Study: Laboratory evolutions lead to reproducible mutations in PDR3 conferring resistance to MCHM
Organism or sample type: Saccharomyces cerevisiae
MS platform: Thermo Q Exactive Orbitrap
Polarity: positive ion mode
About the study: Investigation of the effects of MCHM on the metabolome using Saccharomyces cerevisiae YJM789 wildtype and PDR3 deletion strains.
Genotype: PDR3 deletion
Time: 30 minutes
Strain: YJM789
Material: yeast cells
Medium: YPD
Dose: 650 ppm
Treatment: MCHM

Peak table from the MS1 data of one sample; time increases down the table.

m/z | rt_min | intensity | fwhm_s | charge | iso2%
532.773 | 2.26 | 1.8e6 | 3 | 2 | -
278.099 | 2.26 | 1.1e6 | 4 | - | -
329.194 | 2.26 | 7.4e5 | 4 | - | -
486.727 | 2.26 | 7.2e5 | 3 | - | -
600.262 | 2.26 | 6.5e5 | 4 | 1 | -
503.210 | 2.26 | 5.7e5 | 5 | - | -
349.136 | 2.26 | 5.3e5 | 6 | - | -
559.286 | 2.26 | 5.1e5 | 4 | 2 | -
331.162 | 2.26 | 5.0e5 | 4 | - | -
458.188 | 2.26 | 5.0e5 | 3 | - | -
459.220 | 2.26 | 4.8e5 | 3 | - | -
415.194 | 2.26 | 4.2e5 | 5 | - | -
407.701 | 2.26 | 2.9e5 | 3 | - | -
309.130 | 2.26 | 2.4e5 | 5 | - | -
322.125 | 2.26 | 2.0e5 | 4 | - | -
171.006 | 2.26 | 8.3e4 | 9 | - | -
521.221 | 2.27 | 1.3e6 | 3 | - | -
599.279 | 2.27 | 9.6e5 | 3 | - | -
259.129 | 2.27 | 6.8e5 | 5 | - | -
671.300 | 2.27 | 3.7e5 | 4 | - | -
512.743 | 2.27 | 2.6e5 | 3 | - | -
192.598 | 2.27 | 1.3e5 | 5 | - | -
118.050 | 2.27 | 9.2e4 | 5 | - | -
220.093 | 2.28 | 2.7e6 | 3 | - | -
669.321 | 2.28 | 1.5e6 | 4 | 1 | -
575.287 | 2.28 | 1.3e6 | 3 | - | -
303.130 | 2.28 | 1.2e6 | 3 | - | -
445.205 | 2.28 | 1.1e6 | 4 | - | -
454.728 | 2.28 | 9.0e5 | 3 | - | -
515.222 | 2.28 | 8.0e5 | 3 | - | -
277.140 | 2.28 | 7.8e5 | 6 | - | -
530.258 | 2.28 | 5.8e5 | 3 | - | -
142.027 | 2.28 | 4.6e5 | 17 | - | -
523.215 | 2.28 | 4.5e5 | 3 | - | -
586.279 | 2.28 | 4.4e5 | 4 | - | -
291.130 | 2.28 | 4.2e5 | 10 | - | -
335.165 | 2.28 | 3.9e5 | 3 | - | -
434.152 | 2.28 | 3.6e5 | 6 | - | -
418.194 | 2.28 | 3.4e5 | 3 | - | -
596.229 | 2.28 | 3.1e5 | 6 | - | -
529.226 | 2.28 | 3.0e5 | 4 | - | -
572.267 | 2.28 | 2.9e5 | 3 | - | -
338.058 | 2.28 | 2.1e5 | 9 | - | -
684.332 | 2.28 | 1.9e5 | 6 | - | -
330.060 | 2.28 | 1.6e5 | 4 | - | -
195.994 | 2.28 | 1.4e5 | 13 | - | -
224.113 | 2.28 | 1.1e5 | 3 | - | -
183.102 | 2.28 | 9.6e4 | 5 | - | -
276.181 | 2.28 | 8.3e4 | 7 | - | -
502.245 | 2.30 | 1.1e6 | 6 | 1 | -
731.853 | 2.30 | 9.2e5 | 3 | 2 | -
305.110 | 2.30 | 7.8e5 | 3 | - | -
517.226 | 2.30 | 7.1e5 | 7 | 1 | -
251.626 | 2.30 | 6.4e5 | 5 | 2 | -
335.156 | 2.30 | 3.3e5 | 4 | - | -
604.258 | 2.30 | 3.3e5 | 4 | - | -
83.072 | 2.30 | 3.3e5 | 28 | - | -
587.250 | 2.30 | 1.7e5 | 3 | - | -
262.173 | 2.30 | 1.3e5 | 10 | - | -
100.076 | 2.30 | 9.3e4 | 11 | - | -
568.273 | 2.31 | 2.6e6 | 4 | 1 | 5
696.332 | 2.31 | 2.5e6 | 3 | 1 | -
348.670 | 2.31 | 2.2e6 | 3 | 2 | -
170.066 | 2.31 | 1.8e6 | 4 | - | -
295.074 | 2.31 | 1.7e6 | 4 | 2 | -
573.252 | 2.31 | 1.6e6 | 3 | - | -
213.582 | 2.31 | 1.1e6 | 4 | - | -
404.178 | 2.31 | 1.1e6 | 3 | - | -
136.062 | 2.31 | 9.2e5 | 4 | - | -
284.640 | 2.31 | 9.0e5 | 4 | 2 | -
247.104 | 2.31 | 8.6e5 | 4 | - | -
194.066 | 2.31 | 8.5e5 | 3 | - | -
287.077 | 2.31 | 7.0e5 | 4 | - | -
392.186 | 2.31 | 4.0e5 | 3 | - | -
714.342 | 2.31 | 3.9e5 | 3 | - | -
655.305 | 2.31 | 3.5e5 | 4 | 1 | -
324.060 | 2.31 | 2.6e5 | 10 | - | -
274.177 | 2.31 | 2.2e5 | 4 | - | -
252.171 | 2.31 | 2.1e5 | 4 | - | -
629.290 | 2.32 | 2.5e6 | 4 | 1 | -
393.144 | 2.32 | 1.7e6 | 3 | - | -
715.832 | 2.32 | 8.4e5 | 4 | 2 | -
244.166 | 2.32 | 1.9e5 | 4 | - | -
231.146 | 2.32 | 1.8e5 | 3 | - | -
113.071 | 2.32 | 1.2e5 | 3 | - | -
333.141 | 2.34 | 2.5e6 | 3 | - | -
687.295 | 2.34 | 1.8e6 | 5 | 1 | -
567.284 | 2.34 | 1.5e6 | 3 | 2 | -
576.351 | 2.34 | 1.4e6 | 3 | 1 | -
288.679 | 2.34 | 1.2e6 | 3 | 2 | -
522.187 | 2.34 | 1.2e6 | 3 | - | -
226.155 | 2.34 | 7.3e5 | 4 | - | -
433.168 | 2.34 | 7.3e5 | 4 | - | -
211.108 | 2.34 | 7.2e5 | 4 | - | -
689.274 | 2.34 | 6.6e5 | 4 | 1 | -
613.294 | 2.34 | 6.4e5 | 3 | - | -
490.179 | 2.34 | 5.8e5 | 2 | - | -
448.203 | 2.34 | 5.0e5 | 4 | 2 | -
315.148 | 2.34 | 4.2e5 | 4 | - | -
387.199 | 2.34 | 4.0e5 | 3 | - | -
